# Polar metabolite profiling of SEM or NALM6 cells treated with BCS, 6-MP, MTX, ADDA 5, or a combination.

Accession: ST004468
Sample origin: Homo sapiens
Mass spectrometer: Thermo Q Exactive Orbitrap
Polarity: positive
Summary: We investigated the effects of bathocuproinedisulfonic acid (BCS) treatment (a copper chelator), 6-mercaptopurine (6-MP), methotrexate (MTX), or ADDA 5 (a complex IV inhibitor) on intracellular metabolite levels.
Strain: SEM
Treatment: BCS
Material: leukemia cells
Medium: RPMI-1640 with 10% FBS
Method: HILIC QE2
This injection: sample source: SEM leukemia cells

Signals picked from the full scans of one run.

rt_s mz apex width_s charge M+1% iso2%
7 124.051 1.2e6 12 - - -
8 209.103 2.5e5 11 - - -
11 140.077 2.1e5 14 - - -
15 124.083 1.7e6 8 - - -
15 108.044 1.9e5 12 - - -
16 99.068 6.0e5 5 - - -
16 149.095 4.3e5 15 - - -
18 124.082 1.5e6 18 - - -
21 124.097 2.0e5 23 - - -
22 680.477 1.7e5 18 - - -
22 112.076 1.4e5 32 - - -
22 310.110 1.3e5 15 - - -
24 231.135 5.4e5 42 - - -
24 249.145 3.8e5 51 - - -
24 235.130 3.3e5 20 - - -
24 259.130 2.9e5 14 - - -
24 224.150 2.8e5 21 - - -
24 233.114 2.4e5 20 - - -
24 261.145 2.3e5 11 - - -
24 265.140 2.1e5 11 - - -
24 193.128 1.9e5 20 - - -
24 247.166 1.7e5 36 - - -
24 193.145 1.3e5 23 - - -
25 131.162 3.9e5 14 - - -
25 721.504 3.9e5 17 - - -
25 82.065 1.9e5 21 - - -
25 263.161 1.7e5 38 - - -
25 86.071 1.5e5 44 - - -
25 252.145 1.4e5 32 - - -
25 95.024 1.4e5 45 - - -
27 222.135 5.2e5 35 - - -
27 270.146 2.5e5 20 - - -
27 164.118 1.9e5 38 - - -
27 251.125 1.7e5 12 - - -
27 267.156 1.7e5 36 - - -
27 241.119 1.3e5 32 - - -
28 131.081 4.0e5 20 - - -
28 98.068 3.6e5 23 - - -
28 199.083 1.5e5 23 - - -
28 112.063 1.4e5 38 - - -
